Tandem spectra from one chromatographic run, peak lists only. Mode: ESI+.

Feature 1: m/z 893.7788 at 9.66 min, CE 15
mz_values = { 870.309, 887.856, 882.005, 851.267, 867.823, 792.017, 869.671, 877.509, 143.038, 830.251, 851.954, 892.062, 866.970, 893.783, 875.012, 73.029, 308.976, 890.650, 846.108, 870.919, 888.177, 663.850, 778.401, 883.473, 890.873, 719.101, 883.041, 874.571 };
intensity_values = { 100, 80, 72, 70, 53, 47, 47, 45, 45, 40, 40, 39, 33, 32, 31, 31, 29, 29, 27, 26, 26, 26, 25, 23, 23, 23, 23, 22 };

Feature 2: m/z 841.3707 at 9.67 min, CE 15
mz_values = { 822.437, 738.459, 120.081, 129.101, 811.376, 542.831, 820.640, 739.624, 831.676, 838.739, 104.880, 802.344, 681.241, 215.138, 804.568, 827.723, 560.287, 673.911, 839.618, 771.951, 608.926, 647.341, 792.866, 773.959, 694.340, 502.775, 756.013, 774.262 };
intensity_values = { 100, 73, 63, 61, 57, 55, 54, 50, 49, 47, 47, 46, 45, 43, 40, 39, 38, 34, 34, 34, 33, 33, 32, 32, 32, 32, 32, 32 };

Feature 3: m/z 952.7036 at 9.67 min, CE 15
mz_values = { 893.160, 928.181, 813.762, 914.290, 791.297, 784.090, 684.390, 929.593, 895.280, 950.427, 903.419, 941.823, 897.275, 740.870, 950.684, 945.817, 918.724, 942.791, 874.710, 129.102, 872.337, 949.829, 949.573, 794.319, 844.454, 887.747, 846.078, 931.555 };
intensity_values = { 100, 96, 91, 78, 48, 48, 47, 46, 43, 42, 40, 38, 38, 37, 37, 36, 36, 35, 33, 32, 32, 32, 32, 31, 30, 30, 29, 29 };

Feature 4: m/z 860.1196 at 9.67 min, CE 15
mz_values = { 129.101, 841.369, 778.683, 853.043, 854.874, 854.219, 749.785, 662.629, 771.979, 834.040, 819.018, 803.634, 833.197, 715.683, 831.645, 748.682, 84.080, 732.364, 856.754, 773.838, 120.081, 632.729, 72.083, 803.784, 841.141, 797.058, 666.703, 86.096 };
intensity_values = { 100, 99, 87, 84, 79, 71, 66, 64, 63, 62, 61, 61, 58, 57, 56, 55, 54, 50, 49, 48, 48, 48, 47, 47, 45, 45, 42, 40 };

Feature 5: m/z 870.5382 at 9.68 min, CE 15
mz_values = { 810.838, 839.250, 859.727, 751.055, 283.064, 769.301, 591.960, 740.091, 743.836, 785.508, 811.317, 817.267, 842.141, 862.527, 753.747, 842.198, 858.456, 86.095, 843.818, 758.861, 573.517, 786.933, 692.322, 852.817, 866.730, 865.751, 718.633, 868.694 };
intensity_values = { 100, 98, 94, 78, 72, 72, 71, 68, 67, 64, 62, 61, 61, 60, 58, 55, 55, 51, 51, 50, 49, 48, 48, 46, 44, 43, 42, 41 };

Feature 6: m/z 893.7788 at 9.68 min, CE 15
mz_values = { 878.273, 883.209, 887.141, 864.954, 891.843, 892.079, 881.108, 891.522, 857.002, 882.090, 892.141, 865.716, 129.100, 725.401, 757.900, 875.045, 843.028, 864.177, 719.908, 848.884, 819.349, 673.666, 697.871, 867.859, 797.309, 702.456, 830.725, 821.475 };
intensity_values = { 100, 99, 81, 80, 65, 61, 59, 57, 56, 51, 51, 49, 48, 46, 45, 43, 43, 39, 38, 37, 36, 35, 34, 34, 33, 33, 32, 31 };

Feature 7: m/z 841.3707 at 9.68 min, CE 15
mz_values = { 838.487, 811.296, 831.855, 795.027, 820.969, 839.302, 739.027, 736.386, 798.149, 120.079, 84.081, 736.748, 789.964, 812.256, 575.978, 652.934, 717.922, 568.574, 838.566, 789.773, 826.821, 815.419, 818.424, 764.833, 825.090, 631.409, 812.186, 129.101 };
intensity_values = { 100, 90, 84, 81, 80, 74, 67, 56, 52, 50, 49, 48, 47, 46, 45, 44, 44, 43, 41, 39, 37, 36, 36, 36, 34, 33, 33, 33 };

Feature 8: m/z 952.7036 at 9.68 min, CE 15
mz_values = { 895.959, 910.279, 778.070, 949.743, 941.957, 944.147, 945.422, 931.334, 931.849, 733.770, 865.546, 886.984, 937.000, 903.017, 898.274, 904.484, 932.930, 935.809, 136.075, 624.020, 653.179, 892.737, 916.487, 867.879, 703.941, 943.321, 859.780, 860.672 };
intensity_values = { 100, 80, 77, 77, 76, 75, 62, 60, 60, 59, 58, 57, 56, 55, 55, 55, 55, 54, 54, 54, 54, 53, 51, 50, 50, 50, 49, 48 };

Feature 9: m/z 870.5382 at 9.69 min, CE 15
mz_values = { 784.565, 861.590, 797.414, 719.732, 86.097, 748.230, 852.919, 804.838, 667.764, 858.105, 825.817, 815.830, 120.081, 823.289, 865.961, 867.599, 705.194, 657.959, 687.177, 678.350, 848.128, 800.661, 743.285, 814.271, 706.106, 664.071, 833.108, 742.362 };
intensity_values = { 100, 89, 76, 75, 75, 67, 65, 64, 58, 58, 55, 55, 53, 53, 53, 53, 52, 51, 50, 49, 46, 44, 44, 40, 39, 37, 37, 37 };

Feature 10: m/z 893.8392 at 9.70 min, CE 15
mz_values = { 808.820, 885.666, 846.860, 837.629, 871.801, 848.673, 820.753, 811.407, 877.965, 891.013, 893.834, 874.267, 817.984, 777.104, 867.857, 878.519, 891.648, 846.623, 821.448, 860.194, 892.326, 847.136, 781.419, 815.956, 886.094, 891.870, 836.240, 760.278 };
intensity_values = { 100, 97, 96, 95, 86, 63, 51, 51, 49, 48, 47, 47, 45, 44, 43, 42, 42, 42, 41, 40, 36, 35, 35, 35, 33, 33, 32, 31 };

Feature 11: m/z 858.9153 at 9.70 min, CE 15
mz_values = { 851.875, 840.735, 715.798, 808.039, 693.335, 818.729, 856.517, 737.486, 855.796, 853.194, 749.162, 793.244, 249.993, 839.208, 846.244, 738.101, 636.323, 802.502, 765.003, 733.405, 847.003, 836.559, 850.324, 753.845, 823.415, 86.096, 789.284, 718.388 };
intensity_values = { 100, 97, 89, 78, 65, 64, 64, 61, 59, 57, 54, 54, 53, 48, 47, 45, 44, 42, 42, 41, 41, 41, 36, 36, 35, 34, 34, 32 };

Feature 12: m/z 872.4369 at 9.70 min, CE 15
mz_values = { 147.828, 700.355, 120.080, 778.178, 809.525, 780.769, 814.705, 801.582, 762.293, 84.080, 764.174, 676.751, 805.009, 791.881, 811.925, 792.768, 846.923, 707.022, 175.029, 850.741, 584.292, 856.782, 866.016, 839.802, 804.952, 73.908, 656.326, 859.461 };
intensity_values = { 100, 90, 75, 64, 63, 60, 53, 53, 52, 36, 34, 34, 33, 33, 32, 30, 29, 28, 27, 27, 26, 26, 26, 26, 25, 25, 25, 24 };

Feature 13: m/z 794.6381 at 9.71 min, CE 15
mz_values = { 84.081, 603.582, 756.044, 754.776, 735.881, 86.096, 739.396, 774.368, 740.774, 651.157, 770.823, 621.579, 129.103, 765.573, 784.665, 120.081, 698.362, 235.298, 624.329, 719.562, 396.724, 778.097, 789.920, 445.763, 594.015, 405.058, 754.389, 464.175 };
intensity_values = { 100, 99, 99, 86, 71, 64, 64, 64, 62, 62, 60, 59, 57, 57, 54, 53, 49, 48, 48, 47, 45, 45, 44, 43, 42, 42, 42, 41 };

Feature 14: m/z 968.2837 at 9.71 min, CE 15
mz_values = { 963.643, 766.429, 933.138, 962.490, 696.347, 897.040, 776.726, 885.045, 921.744, 835.823, 825.197, 859.492, 964.644, 908.434, 959.127, 743.219, 966.471, 921.649, 884.122, 878.730, 949.483, 936.204, 888.583, 844.615, 821.096, 829.855, 918.214, 129.103 };
intensity_values = { 100, 95, 77, 59, 50, 40, 39, 38, 37, 36, 36, 33, 31, 30, 30, 28, 26, 25, 23, 23, 23, 21, 21, 21, 20, 20, 20, 19 };

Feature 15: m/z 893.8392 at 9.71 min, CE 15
mz_values = { 892.090, 173.891, 739.874, 883.543, 129.101, 890.695, 880.834, 136.077, 735.054, 825.229, 872.284, 889.388, 888.994, 875.471, 841.793, 817.102, 86.096, 728.072, 851.116, 792.214, 70.064, 830.385, 854.004, 795.135, 776.391, 890.986, 175.088, 857.435 };
intensity_values = { 100, 85, 76, 69, 69, 52, 52, 51, 50, 47, 47, 47, 47, 45, 45, 44, 42, 41, 40, 39, 38, 38, 38, 36, 36, 35, 33, 32 };

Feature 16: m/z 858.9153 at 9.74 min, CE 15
mz_values = { 785.747, 804.458, 768.991, 754.130, 767.077, 660.526, 856.625, 704.861, 781.829, 129.101, 110.069, 623.355, 839.950, 120.080, 677.308, 735.687, 716.219, 753.986, 839.190, 810.336, 797.964, 363.243, 699.999, 830.793, 799.703, 823.998, 252.109, 744.426 };
intensity_values = { 100, 88, 71, 62, 61, 56, 55, 53, 49, 48, 48, 47, 46, 43, 43, 39, 36, 36, 34, 33, 32, 32, 31, 31, 30, 28, 28, 28 };

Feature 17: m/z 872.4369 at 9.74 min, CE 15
mz_values = { 731.086, 655.053, 709.758, 439.805, 764.969, 866.878, 695.232, 850.903, 760.802, 858.099, 853.774, 868.914, 650.571, 709.514, 693.866, 707.860, 120.081, 832.817, 129.100, 351.707, 742.164, 780.098, 742.647, 465.789, 257.164, 143.116, 101.073, 763.335 };
intensity_values = { 100, 90, 86, 66, 57, 57, 52, 52, 51, 50, 50, 49, 48, 48, 45, 42, 42, 40, 39, 39, 39, 39, 38, 37, 37, 36, 36, 36 };

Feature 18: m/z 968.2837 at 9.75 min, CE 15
mz_values = { 881.846, 730.454, 773.294, 921.753, 795.724, 793.607, 881.813, 887.722, 671.766, 695.973, 637.161, 801.048, 670.735, 939.965, 901.174, 923.131, 920.753, 715.729, 869.290, 891.862, 849.168, 706.568, 859.980, 487.278, 754.640, 773.215, 820.800, 838.453 };
intensity_values = { 100, 62, 49, 46, 44, 40, 35, 35, 34, 34, 32, 32, 32, 32, 30, 30, 30, 30, 29, 28, 27, 27, 27, 26, 26, 26, 26, 25 };

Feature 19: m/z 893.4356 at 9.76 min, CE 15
mz_values = { 859.557, 865.948, 819.481, 93.094, 840.071, 891.287, 861.504, 890.006, 885.931, 881.048, 855.847, 90.864, 772.848, 852.214, 884.073, 822.791, 95.950, 874.983, 788.154, 885.097, 840.641, 870.618, 135.113, 846.115, 859.852, 770.070, 802.662, 841.992 };
intensity_values = { 100, 96, 79, 68, 66, 63, 57, 53, 52, 51, 46, 46, 36, 36, 35, 33, 33, 33, 32, 32, 31, 28, 27, 26, 26, 25, 25, 24 };

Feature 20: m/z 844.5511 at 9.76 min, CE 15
mz_values = { 761.462, 761.850, 826.743, 802.291, 815.114, 755.895, 824.236, 780.010, 842.451, 797.894, 579.629, 799.391, 798.741, 739.604, 804.375, 807.189, 807.868, 489.937, 623.346, 645.454, 837.612, 842.156, 805.196, 470.769, 734.234, 754.166, 110.073, 751.938 };
intensity_values = { 100, 52, 49, 48, 46, 43, 40, 36, 35, 33, 31, 31, 31, 30, 28, 28, 28, 27, 27, 27, 26, 26, 26, 26, 25, 25, 25, 25 };

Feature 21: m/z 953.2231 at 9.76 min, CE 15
mz_values = { 939.290, 755.779, 932.409, 918.155, 939.410, 889.097, 941.227, 948.039, 932.706, 856.599, 949.680, 944.971, 129.102, 930.648, 893.373, 928.469, 930.393, 903.565, 834.544, 856.252, 933.137, 942.190, 947.880, 658.055, 819.709, 945.210, 948.301, 950.980 };
intensity_values = { 100, 84, 70, 67, 64, 64, 62, 59, 58, 58, 57, 56, 52, 49, 49, 49, 47, 45, 45, 43, 43, 43, 43, 42, 42, 40, 40, 39 };

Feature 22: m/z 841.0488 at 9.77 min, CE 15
mz_values = { 796.918, 830.091, 796.753, 822.662, 829.922, 832.566, 828.993, 693.390, 479.272, 84.080, 778.067, 110.072, 696.480, 762.334, 786.154, 815.112, 129.101, 836.859, 786.674, 785.116, 820.426, 750.102, 825.437, 769.868, 822.743, 773.025, 749.774, 826.585 };
intensity_values = { 100, 85, 83, 83, 78, 73, 66, 61, 61, 58, 57, 55, 52, 52, 51, 51, 50, 49, 49, 48, 47, 45, 44, 44, 43, 43, 42, 42 };

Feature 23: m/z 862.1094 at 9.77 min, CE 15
mz_values = { 113.866, 673.917, 732.936, 136.076, 793.139, 807.794, 748.128, 813.922, 743.346, 716.650, 813.229, 678.993, 704.660, 798.887, 846.667, 523.026, 753.560, 556.063, 858.974, 527.803, 626.936, 86.098, 771.988, 791.093, 833.094, 615.293, 318.144, 832.767 };
intensity_values = { 100, 69, 61, 51, 50, 48, 48, 46, 45, 40, 38, 36, 34, 34, 33, 32, 32, 31, 31, 29, 27, 26, 25, 25, 24, 24, 24, 23 };

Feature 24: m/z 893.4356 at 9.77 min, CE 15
mz_values = { 288.950, 829.603, 887.058, 882.274, 876.942, 890.896, 878.327, 684.868, 840.730, 883.716, 881.975, 877.645, 813.825, 883.229, 781.491, 854.784, 889.436, 883.800, 885.196, 841.258, 855.066, 874.923, 797.272, 441.230, 709.513, 883.829, 120.079, 873.328 };
intensity_values = { 100, 68, 43, 37, 36, 33, 33, 30, 30, 29, 29, 27, 26, 25, 23, 23, 22, 21, 21, 21, 21, 20, 20, 20, 20, 19, 19, 18 };

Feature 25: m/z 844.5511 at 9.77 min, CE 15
mz_values = { 86.097, 662.357, 841.934, 824.042, 828.218, 129.102, 715.209, 750.192, 825.159, 120.079, 830.668, 687.365, 811.492, 772.952, 743.386, 676.984, 718.370, 533.490, 828.327, 828.917, 659.377, 809.566, 595.782, 837.913, 288.137, 730.885, 84.044, 136.076 };
intensity_values = { 100, 98, 97, 95, 71, 61, 61, 57, 51, 49, 49, 48, 48, 46, 44, 44, 44, 37, 37, 37, 36, 35, 34, 34, 33, 33, 33, 32 };

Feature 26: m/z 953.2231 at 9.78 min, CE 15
mz_values = { 950.890, 941.686, 710.503, 951.489, 948.794, 941.879, 943.904, 948.016, 889.206, 868.302, 934.613, 846.648, 950.563, 918.269, 844.909, 852.383, 936.188, 941.421, 783.312, 810.636, 946.695, 901.377, 919.334, 865.120, 780.672, 884.619, 951.425, 129.102 };
intensity_values = { 100, 97, 86, 85, 83, 73, 58, 57, 56, 54, 51, 51, 48, 48, 46, 46, 46, 46, 44, 42, 42, 41, 41, 41, 40, 40, 38, 37 };

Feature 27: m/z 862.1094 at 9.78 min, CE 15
mz_values = { 825.402, 783.705, 855.014, 786.680, 787.284, 837.156, 790.234, 796.740, 855.461, 129.102, 819.024, 801.048, 825.542, 857.144, 814.095, 808.098, 842.132, 820.044, 804.052, 819.636, 766.398, 120.080, 136.077, 739.870, 795.958, 773.969, 849.405, 858.127 };
intensity_values = { 100, 95, 91, 88, 87, 86, 82, 72, 68, 68, 68, 67, 66, 66, 64, 61, 58, 58, 57, 56, 55, 55, 53, 53, 53, 52, 52, 52 };

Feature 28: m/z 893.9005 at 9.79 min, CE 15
mz_values = { 852.172, 871.608, 892.388, 773.762, 817.400, 852.044, 824.573, 769.995, 889.975, 67.058, 888.519, 58.917, 762.303, 873.835, 891.373, 750.349, 864.541, 827.001, 861.231, 801.026, 892.058, 858.916, 817.536, 56.009, 457.990, 695.626, 893.904, 882.533 };
intensity_values = { 100, 71, 57, 54, 50, 41, 40, 38, 38, 38, 37, 36, 34, 31, 30, 27, 27, 26, 26, 25, 25, 25, 23, 23, 23, 23, 22, 22 };

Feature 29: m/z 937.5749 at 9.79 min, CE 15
mz_values = { 890.717, 805.687, 868.399, 927.630, 843.746, 916.085, 825.021, 803.510, 844.449, 631.832, 903.958, 822.804, 135.172, 924.177, 930.763, 871.908, 887.128, 850.453, 714.573, 936.040, 841.443, 884.696, 889.314, 709.212, 869.537, 921.029, 859.384, 870.298 };
intensity_values = { 100, 75, 71, 67, 62, 61, 60, 57, 57, 56, 55, 54, 54, 51, 49, 48, 47, 46, 42, 42, 39, 39, 38, 37, 37, 37, 37, 37 };

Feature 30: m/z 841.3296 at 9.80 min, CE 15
mz_values = { 838.377, 90.051, 826.297, 223.825, 717.421, 782.822, 800.478, 129.101, 824.563, 732.522, 632.999, 762.725, 716.374, 761.158, 120.081, 798.716, 739.907, 735.382, 835.866, 608.550, 88.041, 729.560, 789.738, 782.713, 815.974, 524.291, 86.095, 717.505 };
intensity_values = { 100, 88, 78, 70, 68, 66, 64, 60, 57, 56, 51, 46, 42, 41, 40, 35, 35, 35, 34, 33, 33, 33, 33, 29, 29, 28, 27, 27 };

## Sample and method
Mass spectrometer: Waters SYNAPT G2-S
